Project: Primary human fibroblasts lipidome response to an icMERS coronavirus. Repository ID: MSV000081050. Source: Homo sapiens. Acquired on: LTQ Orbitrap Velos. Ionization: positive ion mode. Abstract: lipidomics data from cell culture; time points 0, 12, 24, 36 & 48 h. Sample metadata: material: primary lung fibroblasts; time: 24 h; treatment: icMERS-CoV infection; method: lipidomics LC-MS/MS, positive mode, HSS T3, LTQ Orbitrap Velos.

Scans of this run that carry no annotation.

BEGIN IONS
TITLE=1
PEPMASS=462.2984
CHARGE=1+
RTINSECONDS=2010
136.8824 20
161.9250 39
177.9440 100
178.9276 13
445.2516 14
END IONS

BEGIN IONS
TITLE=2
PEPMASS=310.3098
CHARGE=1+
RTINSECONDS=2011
72.0504 6
97.1109 8
111.1174 6
142.0923 9
170.1889 22
184.1663 34
198.1247 53
212.1245 87
226.1659 83
240.1914 100
254.2208 94
268.3000 20
292.1851 23
293.3140 36
END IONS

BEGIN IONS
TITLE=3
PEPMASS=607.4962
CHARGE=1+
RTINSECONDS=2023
323.1957 100
341.1674 10
413.2669 16
551.4171 9
589.5073 6
END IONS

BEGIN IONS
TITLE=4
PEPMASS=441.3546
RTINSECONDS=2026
269.2238 11
283.2435 6
311.2478 7
315.1740 10
339.3476 6
355.2887 7
381.2615 21
382.4030 22
383.4028 10
385.2479 100
395.3026 22
396.3740 13
423.3995 49
424.4620 22
END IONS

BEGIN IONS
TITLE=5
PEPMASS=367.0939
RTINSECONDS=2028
123.0704 6
167.1351 6
235.1238 4
283.3454 7
293.3271 9
309.0818 100
311.3388 17
339.3955 18
340.2332 38
349.3547 80
350.3157 4
END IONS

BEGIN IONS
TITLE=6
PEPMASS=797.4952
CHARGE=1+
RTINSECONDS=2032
184.1216 38
407.3570 20
491.3835 41
513.2179 55
594.7900 19
635.6314 28
694.5132 33
712.5112 100
713.4521 18
737.1116 33
737.7331 66
738.6336 37
779.7123 48
780.6786 46
END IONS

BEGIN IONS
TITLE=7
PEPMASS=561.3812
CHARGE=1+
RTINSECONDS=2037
361.3380 13
391.3058 13
449.2704 13
461.3701 12
473.7458 13
476.4633 33
477.2381 13
501.4062 39
502.4668 15
503.4430 25
516.4382 44
543.2941 100
544.5274 17
550.8262 15
END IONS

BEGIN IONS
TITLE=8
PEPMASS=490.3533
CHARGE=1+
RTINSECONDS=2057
151.0849 5
329.3021 16
405.2206 6
432.3282 7
434.4926 5
455.4347 13
472.5556 19
473.4089 100
END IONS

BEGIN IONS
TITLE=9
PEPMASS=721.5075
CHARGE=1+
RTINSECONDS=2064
183.9885 59
315.2010 38
438.2563 24
597.6331 23
601.4359 23
606.6297 56
622.8063 27
623.7012 37
636.5238 26
661.4520 28
663.3289 47
666.5629 34
703.4241 100
704.5199 43
END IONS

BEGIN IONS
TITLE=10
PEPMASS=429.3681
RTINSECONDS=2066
208.9876 16
219.1597 13
316.3209 12
318.9709 91
341.0867 100
342.2307 31
348.4049 11
359.2057 19
369.3366 17
371.0622 30
383.3746 12
387.3175 11
402.1142 33
412.4908 21
END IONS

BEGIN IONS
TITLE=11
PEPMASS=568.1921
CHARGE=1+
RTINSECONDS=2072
371.0913 43
505.4864 5
507.2935 8
519.1238 100
523.6133 5
532.2212 7
550.4833 11
551.5398 9
END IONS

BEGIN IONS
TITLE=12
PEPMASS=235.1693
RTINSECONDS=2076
118.0357 100
123.0941 4
151.1799 4
165.1773 5
179.0540 16
193.0681 9
217.2478 39
END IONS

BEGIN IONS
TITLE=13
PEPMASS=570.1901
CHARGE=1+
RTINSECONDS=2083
371.1908 35
373.1252 16
483.4760 16
485.1489 14
509.4106 18
510.4448 20
512.4938 18
513.1363 18
521.2038 72
535.4023 14
551.5015 49
552.7048 100
553.5656 94
561.9192 17
END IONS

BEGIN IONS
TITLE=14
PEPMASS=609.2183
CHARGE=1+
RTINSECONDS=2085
320.8740 18
355.0918 57
523.9818 22
547.5388 13
549.3158 21
551.3083 29
552.4498 30
553.2807 67
565.3815 17
573.4697 33
590.5328 17
591.3934 100
592.4319 33
601.0720 20
END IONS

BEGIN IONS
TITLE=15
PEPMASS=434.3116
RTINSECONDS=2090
109.0978 9
141.0443 10
149.9312 10
243.1373 10
320.9325 47
322.1259 10
322.9602 90
325.0416 15
349.2949 13
350.1208 20
406.4971 12
415.3918 14
416.4877 100
417.3410 96
END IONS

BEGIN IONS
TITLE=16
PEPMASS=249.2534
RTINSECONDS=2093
118.0972 41
132.0903 100
231.1266 10
END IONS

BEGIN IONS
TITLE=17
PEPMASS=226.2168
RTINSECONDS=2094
123.1104 15
128.0174 9
142.0482 14
153.1314 5
155.1678 9
157.1232 7
163.9792 11
166.1389 71
167.1572 43
180.2245 21
194.0131 5
208.2237 100
209.2127 18
217.8145 7
END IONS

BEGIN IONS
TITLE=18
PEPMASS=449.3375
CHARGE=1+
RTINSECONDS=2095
99.0115 31
105.1117 39
116.9577 34
123.1168 100
128.1031 41
128.9535 65
152.0447 34
309.1326 29
413.6643 29
418.9638 30
442.7212 34
END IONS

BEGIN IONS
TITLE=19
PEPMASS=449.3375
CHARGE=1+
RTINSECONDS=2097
151.1406 8
281.2347 8
295.2084 4
375.4549 5
387.2513 4
389.3425 38
391.2737 17
403.4113 4
407.2643 13
413.4582 16
431.4767 100
432.4243 19
433.5202 7
447.5070 6
END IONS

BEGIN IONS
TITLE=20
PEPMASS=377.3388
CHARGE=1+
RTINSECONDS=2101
128.9470 6
149.0573 8
167.1119 6
177.2102 7
191.2276 8
195.1958 8
261.1373 7
307.2201 9
314.0454 6
317.1290 7
335.3093 7
341.4145 8
359.3921 100
360.4157 15
END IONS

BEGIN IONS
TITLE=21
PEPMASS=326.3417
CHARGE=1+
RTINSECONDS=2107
98.9839 1
133.0851 1
164.9200 1
215.0699 1
233.0367 1
270.3155 1
326.3417 100
END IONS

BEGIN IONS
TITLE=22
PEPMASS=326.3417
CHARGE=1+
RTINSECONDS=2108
123.0830 6
133.0270 6
137.1783 7
149.1370 5
175.0433 9
229.1837 4
250.9575 100
267.1483 14
281.2914 5
283.2266 5
309.2706 36
310.3654 6
END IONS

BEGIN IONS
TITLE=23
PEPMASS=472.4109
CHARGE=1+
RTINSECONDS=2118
307.7529 13
309.3392 12
313.1918 12
387.1003 14
409.3463 18
412.3067 29
415.3082 30
417.2943 92
427.2746 24
428.1467 20
429.4551 20
440.7167 14
454.3964 100
455.3584 93
END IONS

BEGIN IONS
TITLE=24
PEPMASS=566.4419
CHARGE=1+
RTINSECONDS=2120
369.4086 100
506.4308 6
511.3912 10
531.5145 5
548.7460 21
549.5346 23
END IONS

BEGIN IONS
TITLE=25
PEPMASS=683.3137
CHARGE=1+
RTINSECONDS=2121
309.3038 7
598.2525 4
623.3502 11
625.6011 5
664.7343 6
665.8000 28
666.4408 100
END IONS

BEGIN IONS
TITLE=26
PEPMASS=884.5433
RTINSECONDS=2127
312.2940 26
482.8644 24
520.3623 25
699.6901 25
780.5305 22
794.7208 22
797.7020 67
799.5670 44
800.5494 38
807.6434 22
826.7808 73
852.5862 25
866.9052 100
867.6184 21
END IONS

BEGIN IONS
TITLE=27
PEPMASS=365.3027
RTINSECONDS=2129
123.1412 13
197.1451 10
211.1310 17
253.2278 8
263.2426 8
265.1149 10
267.2405 19
291.1945 8
295.2991 8
309.2948 9
321.2416 16
323.2198 12
347.3164 100
348.3148 10
END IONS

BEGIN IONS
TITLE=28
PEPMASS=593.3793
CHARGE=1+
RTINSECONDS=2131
146.9346 11
176.9984 24
431.5100 12
501.4748 16
533.5063 12
535.3822 19
537.4623 13
545.5041 22
548.6874 24
557.6965 11
575.5176 100
576.5112 36
584.9989 19
585.6467 11
END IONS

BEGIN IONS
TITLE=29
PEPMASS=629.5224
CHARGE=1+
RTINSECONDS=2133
363.2735 2
431.3364 18
461.3343 3
475.3990 8
487.3988 3
517.3970 34
543.4610 7
614.4991 2
629.5221 100
END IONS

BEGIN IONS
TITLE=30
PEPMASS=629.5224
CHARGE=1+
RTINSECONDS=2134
431.4090 22
461.4145 6
475.4856 7
487.5108 8
517.4921 100
543.5765 16
END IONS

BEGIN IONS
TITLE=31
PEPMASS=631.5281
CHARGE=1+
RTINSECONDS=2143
431.4211 9
432.4070 21
433.3992 13
462.4312 5
475.4766 5
476.4755 15
477.4982 6
488.4729 8
489.5080 6
517.4805 21
518.4896 100
519.4822 80
544.6038 16
545.5969 12
END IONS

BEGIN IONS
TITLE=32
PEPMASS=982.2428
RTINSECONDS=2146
339.9324 14
608.2244 100
626.1924 48
965.3026 7
END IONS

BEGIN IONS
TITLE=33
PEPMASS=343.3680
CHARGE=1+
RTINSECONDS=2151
112.0754 41
127.1389 48
154.9668 49
172.0908 46
240.2312 100
252.7508 47
259.2067 82
272.9760 53
295.1733 50
END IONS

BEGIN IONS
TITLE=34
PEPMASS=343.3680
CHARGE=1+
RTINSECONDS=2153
156.8914 44
187.1637 36
207.1174 33
217.1465 41
227.1882 30
259.2509 78
284.1864 82
285.9472 29
287.2574 100
299.3227 65
301.2781 65
307.1884 40
311.1433 34
326.0896 56
END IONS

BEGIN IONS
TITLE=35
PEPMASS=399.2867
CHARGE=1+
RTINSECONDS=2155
129.0209 4
199.0627 11
255.1681 18
273.2851 5
296.2771 6
299.2370 100
339.2412 4
341.3087 5
381.3051 23
382.3885 5
END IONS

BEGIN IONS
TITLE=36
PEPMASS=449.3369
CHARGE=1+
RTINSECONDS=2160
141.1803 6
237.1893 5
347.3905 6
349.3615 5
389.3455 28
390.8215 10
391.4729 8
404.3858 7
407.6594 8
431.4215 100
432.4575 10
440.0393 7
440.8094 4
END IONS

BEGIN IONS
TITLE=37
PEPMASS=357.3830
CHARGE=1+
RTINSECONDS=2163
110.8554 5
217.2376 5
245.2211 5
247.2234 4
269.2812 5
287.1245 6
296.3023 5
312.3618 100
339.2441 25
340.4070 10
341.2882 4
END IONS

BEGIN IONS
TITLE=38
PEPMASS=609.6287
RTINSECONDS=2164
221.0833 27
239.0950 10
262.8132 5
281.0500 13
285.0107 11
299.0627 8
312.3287 8
355.0698 100
415.0364 8
470.4497 6
483.1773 5
498.8616 5
535.2942 10
553.3067 28
END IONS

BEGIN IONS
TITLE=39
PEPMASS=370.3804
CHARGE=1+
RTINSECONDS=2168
123.9927 5
334.3624 11
352.3492 100
353.2849 12
355.1049 13
END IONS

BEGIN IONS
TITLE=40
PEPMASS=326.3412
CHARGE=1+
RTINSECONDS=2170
149.1006 7
175.1195 16
227.2527 8
237.2985 8
238.2747 7
247.7775 6
250.9945 100
252.1571 18
267.1776 25
269.1687 10
281.2925 14
285.3414 14
308.2893 65
309.2980 41
END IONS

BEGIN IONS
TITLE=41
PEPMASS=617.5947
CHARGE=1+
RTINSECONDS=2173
428.0688 30
515.8764 31
533.2184 55
535.2715 32
540.9008 35
545.5226 40
557.4771 36
559.7203 35
560.5324 34
571.6775 37
586.7228 35
599.5983 98
600.5585 100
609.3005 81
END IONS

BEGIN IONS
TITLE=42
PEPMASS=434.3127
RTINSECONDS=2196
211.0487 18
235.2536 13
319.3359 14
320.9135 40
323.0011 100
349.0590 16
352.6700 19
375.3000 18
376.3180 48
387.3145 14
402.3828 13
415.8677 28
417.4624 97
425.3732 22
END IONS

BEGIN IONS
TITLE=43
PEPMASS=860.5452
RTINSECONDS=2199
675.7540 89
694.5116 38
772.7343 30
773.6722 44
775.5387 38
778.7963 28
783.6040 61
795.6926 38
801.5849 100
802.8107 32
814.7711 29
830.7920 43
842.6273 39
843.6519 42
END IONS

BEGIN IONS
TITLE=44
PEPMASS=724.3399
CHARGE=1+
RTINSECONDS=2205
599.7229 32
600.6840 53
626.6677 29
637.5060 27
639.1642 48
664.6295 53
665.5790 77
666.7380 60
671.6519 33
689.3040 31
692.6276 52
705.6627 54
706.5046 100
707.5202 52
END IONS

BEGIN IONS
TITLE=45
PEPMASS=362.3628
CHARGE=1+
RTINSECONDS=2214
95.0844 13
149.0965 13
151.0478 13
162.0568 18
218.0059 14
265.2886 17
270.3027 20
302.2202 15
303.2503 18
304.2225 14
306.1445 17
307.1204 24
321.2801 15
345.4124 100
END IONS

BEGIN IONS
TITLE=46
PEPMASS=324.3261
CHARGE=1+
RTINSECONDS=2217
97.1093 25
111.0015 27
138.0596 20
151.1737 27
198.2507 30
240.1396 41
251.2843 27
263.0895 23
264.1387 23
275.2629 29
279.2616 35
282.3301 19
306.3543 82
307.3592 100
END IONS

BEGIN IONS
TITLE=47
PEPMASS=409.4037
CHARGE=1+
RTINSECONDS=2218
109.1458 6
122.9990 7
125.1189 5
137.0514 8
151.1052 15
165.0121 5
193.1506 10
207.1454 5
323.3181 5
349.3130 8
353.2945 13
373.4194 17
391.3486 100
392.4033 8
END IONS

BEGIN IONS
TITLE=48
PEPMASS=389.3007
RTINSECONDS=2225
167.0225 10
249.1400 8
277.2044 8
305.0340 7
329.2772 9
331.3346 8
333.2062 18
343.2636 7
347.2876 7
353.3964 16
354.4001 63
371.3560 100
372.3479 23
387.4560 9
END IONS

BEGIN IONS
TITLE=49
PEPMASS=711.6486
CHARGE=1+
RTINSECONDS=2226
413.2828 24
587.5743 21
604.4160 26
627.2177 23
649.6498 38
651.3339 26
652.4873 72
653.4838 100
666.3224 66
667.1811 34
675.8811 38
680.5355 23
693.6779 95
694.6393 49
END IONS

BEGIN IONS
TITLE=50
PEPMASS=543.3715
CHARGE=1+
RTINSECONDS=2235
449.4666 8
458.3784 10
459.2509 10
481.4145 10
483.4059 8
485.3826 25
487.4292 17
496.4562 16
497.4953 8
498.4919 16
499.5711 13
508.4436 20
525.4471 71
526.4222 100
END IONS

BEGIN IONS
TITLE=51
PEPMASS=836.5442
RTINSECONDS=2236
184.0315 29
490.4490 15
532.4693 21
635.6428 11
651.6542 87
653.5819 11
699.3965 11
715.5184 11
749.6671 43
762.8281 16
777.7572 100
818.2147 13
818.8414 38
819.6776 12
END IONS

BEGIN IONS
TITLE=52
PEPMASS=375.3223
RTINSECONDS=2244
117.9637 12
137.1474 19
179.1576 14
207.2209 20
263.1477 12
265.3282 12
270.3048 22
291.0085 12
302.3664 13
315.2116 17
317.1509 26
357.3565 100
358.2803 41
375.3203 52
END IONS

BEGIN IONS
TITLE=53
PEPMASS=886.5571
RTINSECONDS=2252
483.5541 6
485.2112 96
509.3093 100
511.4001 13
626.7335 11
766.5106 6
799.6483 5
802.4352 7
809.8958 10
812.5101 7
826.3882 9
844.1629 4
856.8041 6
868.5527 19
END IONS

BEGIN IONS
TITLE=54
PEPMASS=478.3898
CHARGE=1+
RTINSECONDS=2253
122.9038 7
241.1575 13
300.3213 100
334.0509 7
347.3048 9
349.2813 20
353.3095 7
405.3396 10
419.2590 19
420.6809 8
432.4168 8
433.3918 13
460.4792 61
461.4358 36
END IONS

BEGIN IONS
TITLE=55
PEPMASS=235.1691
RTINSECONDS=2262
118.0444 100
123.1102 6
135.1236 4
175.1561 5
179.1357 10
193.0556 11
199.1977 6
207.1528 8
217.2055 33
218.1559 5
END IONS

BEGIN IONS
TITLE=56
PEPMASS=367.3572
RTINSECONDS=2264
109.0864 10
111.1254 9
123.0832 8
125.1610 13
137.1319 8
149.1671 9
191.2455 17
233.2943 11
309.0654 76
310.1789 8
331.4122 43
340.2343 25
349.3854 100
350.3868 8
END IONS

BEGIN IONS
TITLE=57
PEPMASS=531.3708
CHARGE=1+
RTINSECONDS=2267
191.7987 26
297.2497 29
345.2672 26
388.3102 30
447.3211 28
449.5389 24
471.3705 83
472.8642 61
475.2591 80
485.4751 31
486.2903 45
495.6753 27
496.5867 100
512.9633 45
END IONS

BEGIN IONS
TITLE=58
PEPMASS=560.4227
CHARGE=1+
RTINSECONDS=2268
472.5437 14
473.3914 100
474.8919 20
500.6567 41
501.4175 38
502.3741 21
515.4840 74
516.2852 12
517.3912 20
519.4500 15
533.5046 18
541.6775 19
542.5301 33
543.4870 35
END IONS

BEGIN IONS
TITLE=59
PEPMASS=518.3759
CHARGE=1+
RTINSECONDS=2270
361.1924 67
417.2552 100
473.3173 48
END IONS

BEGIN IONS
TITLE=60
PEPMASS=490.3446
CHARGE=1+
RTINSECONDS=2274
143.0146 12
358.1087 11
360.4451 12
390.8367 17
405.1537 23
430.9464 18
432.4716 25
440.8458 10
446.8343 10
449.3964 17
472.4096 100
473.3367 79
481.3685 40
484.0737 27
END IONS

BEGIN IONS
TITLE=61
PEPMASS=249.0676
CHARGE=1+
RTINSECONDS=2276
118.0774 29
132.0820 100
176.2121 8
231.2131 12
END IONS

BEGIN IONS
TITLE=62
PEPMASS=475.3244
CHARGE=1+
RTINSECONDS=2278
306.1344 7
307.1354 6
361.1934 10
362.1960 65
363.1989 100
418.2587 15
419.2617 55
475.3233 9
END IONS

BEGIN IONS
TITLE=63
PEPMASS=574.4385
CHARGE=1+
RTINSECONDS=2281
301.1396 40
311.2805 39
473.3462 44
474.4634 30
489.5139 46
490.2039 24
514.3074 33
515.4965 25
516.4952 27
529.4780 54
531.4913 26
556.3347 100
557.3734 96
566.1473 26
END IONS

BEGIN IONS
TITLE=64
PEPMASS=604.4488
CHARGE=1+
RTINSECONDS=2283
132.0017 100
473.4260 24
519.1343 6
544.3731 4
551.4916 6
586.5758 17
587.5317 14
END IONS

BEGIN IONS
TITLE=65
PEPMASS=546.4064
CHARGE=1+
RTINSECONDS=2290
156.0958 6
341.3686 6
461.3499 10
462.1043 13
473.4397 89
486.7470 22
499.4299 6
501.4861 18
511.5261 10
512.7372 6
514.6121 6
516.2488 7
528.4519 59
529.4099 100
END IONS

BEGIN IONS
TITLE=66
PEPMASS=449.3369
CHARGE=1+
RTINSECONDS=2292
109.0704 10
123.0884 7
140.1274 8
230.1438 8
349.3882 7
361.4116 6
365.0693 12
375.3791 12
389.3852 25
393.3266 7
405.4949 8
407.6651 8
413.4854 8
431.4611 100
END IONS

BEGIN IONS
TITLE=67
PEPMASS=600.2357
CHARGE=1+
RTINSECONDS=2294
312.1909 6
313.3156 6
327.3921 10
329.1534 10
425.4874 6
473.5011 9
515.3979 14
540.4432 9
541.4467 6
555.3740 7
565.5453 6
581.6202 13
582.6428 39
583.6039 100
END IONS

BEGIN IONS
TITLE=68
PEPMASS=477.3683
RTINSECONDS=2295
102.1229 12
364.4102 8
365.3482 10
392.1213 8
392.8611 16
417.4942 14
419.4242 8
420.4151 17
421.3204 25
441.7207 11
445.4830 15
458.8466 23
459.5001 100
460.4840 67
END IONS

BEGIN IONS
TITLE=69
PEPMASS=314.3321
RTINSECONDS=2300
254.2841 39
255.8897 10
314.3323 100
END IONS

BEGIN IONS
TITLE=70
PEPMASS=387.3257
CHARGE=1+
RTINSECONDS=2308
173.1465 8
201.1030 100
202.1061 4
203.1342 5
205.2069 4
219.2432 12
327.1722 4
331.3828 4
345.1747 5
369.2943 21
END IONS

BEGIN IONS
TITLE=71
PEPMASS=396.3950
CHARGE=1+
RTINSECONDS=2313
99.1041 8
155.0903 7
222.1970 11
270.3200 8
282.3474 18
310.7773 10
336.2834 17
337.3259 16
339.2676 9
352.2611 9
353.1147 10
379.3889 100
381.7255 9
387.8037 7
END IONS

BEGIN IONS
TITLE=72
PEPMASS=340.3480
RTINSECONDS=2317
303.3414 4
304.3458 8
305.3318 49
322.3626 15
323.3501 100
END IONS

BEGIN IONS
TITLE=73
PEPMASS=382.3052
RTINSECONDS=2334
178.2099 4
228.1445 4
270.2964 5
280.3477 6
284.3497 100
307.3004 4
322.3262 14
338.2913 5
364.3661 61
365.3333 14
366.1868 6
END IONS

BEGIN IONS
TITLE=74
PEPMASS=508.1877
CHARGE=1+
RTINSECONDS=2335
237.0639 36
459.1936 100
490.4786 39
491.5532 9
END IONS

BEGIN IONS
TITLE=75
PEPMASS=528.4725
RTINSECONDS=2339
209.9811 22
292.1883 17
443.3454 33
444.1823 23
469.2847 23
470.4824 49
473.4127 37
481.4399 12
483.5148 29
484.2831 18
496.7901 12
510.3944 100
511.5611 86
519.5758 55
END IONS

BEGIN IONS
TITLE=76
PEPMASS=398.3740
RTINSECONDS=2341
128.0706 82
128.9532 63
156.1142 28
166.1387 31
185.2221 29
340.8801 46
352.3580 44
380.3888 100
384.2959 29
392.3703 26
END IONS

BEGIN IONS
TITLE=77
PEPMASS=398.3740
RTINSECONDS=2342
199.1210 12
272.1956 7
299.3079 86
313.1247 11
314.0727 11
323.0482 7
332.3331 11
339.3733 12
353.9826 11
355.2173 11
367.0882 7
368.3476 8
380.4478 100
381.4005 50
END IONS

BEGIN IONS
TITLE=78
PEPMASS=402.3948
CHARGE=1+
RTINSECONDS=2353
85.0559 10
97.0500 22
109.1226 10
115.0651 100
123.1554 10
125.0229 7
283.3351 36
325.2733 9
342.3348 9
345.1663 7
367.3555 12
370.2057 10
384.4250 31
385.4184 62
END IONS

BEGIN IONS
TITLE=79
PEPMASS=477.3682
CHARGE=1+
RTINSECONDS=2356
102.1140 8
191.2366 6
329.3890 6
403.3904 10
415.4217 11
416.4923 8
417.3950 7
419.3918 13
431.5057 11
432.3340 6
434.4227 6
435.4489 9
459.4683 100
460.4364 52
END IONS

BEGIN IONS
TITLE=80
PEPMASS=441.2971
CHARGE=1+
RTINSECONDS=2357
233.1811 26
283.1452 16
301.2551 14
315.1450 100
333.3257 12
357.1566 23
381.3971 41
383.0627 31
385.3276 79
398.3232 12
409.2771 12
423.3000 89
424.3349 28
426.3106 13
END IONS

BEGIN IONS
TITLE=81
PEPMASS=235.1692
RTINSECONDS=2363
113.0950 9
118.0143 100
151.1651 5
179.1701 10
179.8913 6
217.2096 15
END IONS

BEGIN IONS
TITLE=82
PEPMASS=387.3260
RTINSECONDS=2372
173.0728 5
201.0583 100
202.1565 4
219.2160 6
END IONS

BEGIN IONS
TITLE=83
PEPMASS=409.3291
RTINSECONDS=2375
123.0536 7
124.9852 6
151.1208 12
165.1303 5
297.1786 8
343.3632 5
346.6712 4
349.2270 9
355.2829 4
368.1720 5
373.2816 10
391.3559 100
392.3824 8
END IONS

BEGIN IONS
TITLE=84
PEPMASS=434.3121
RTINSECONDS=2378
105.0621 14
233.1408 9
235.2723 19
311.2489 100
321.0838 14
322.2968 12
323.0069 21
325.0023 19
374.3646 10
376.2185 9
398.3290 13
399.4876 11
416.4280 55
417.5069 26
END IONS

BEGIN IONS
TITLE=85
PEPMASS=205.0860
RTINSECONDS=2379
107.0875 12
135.0434 51
141.9060 17
147.0374 17
149.0631 59
149.8968 11
161.9908 7
163.9588 100
174.8353 8
177.0786 13
187.1177 35
202.0923 16
END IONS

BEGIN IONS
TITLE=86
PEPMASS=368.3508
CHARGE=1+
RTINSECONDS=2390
95.0658 13
97.1159 21
109.0878 27
111.1301 17
123.0632 11
137.0659 14
277.3345 18
284.8955 14
295.2992 23
324.3204 100
327.1700 27
341.4056 88
351.4014 52
352.4052 23
END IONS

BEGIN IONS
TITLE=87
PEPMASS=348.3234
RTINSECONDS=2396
86.0416 31
152.1514 24
154.1180 36
163.1102 38
185.1895 38
217.1638 22
260.0455 30
263.0569 40
264.3003 35
288.1971 22
289.2497 49
304.1429 21
330.3900 100
331.2183 59
END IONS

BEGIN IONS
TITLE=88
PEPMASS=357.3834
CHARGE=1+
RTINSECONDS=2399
296.3562 5
312.3695 100
339.3571 38
END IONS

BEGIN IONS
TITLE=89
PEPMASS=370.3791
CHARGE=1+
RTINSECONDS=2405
147.0479 5
241.2090 6
259.1667 28
268.3142 7
283.1502 11
329.2425 5
341.3249 4
353.3633 100
355.1481 13
END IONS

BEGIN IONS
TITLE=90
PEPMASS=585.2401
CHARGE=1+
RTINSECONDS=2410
211.0875 22
339.9716 14
568.0984 100
END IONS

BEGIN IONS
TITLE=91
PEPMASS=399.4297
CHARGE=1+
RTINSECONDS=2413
128.9448 7
199.1336 12
255.1859 56
273.1964 12
299.1876 100
300.2995 8
311.3444 4
343.2689 5
353.3932 5
381.3800 23
382.3613 8
END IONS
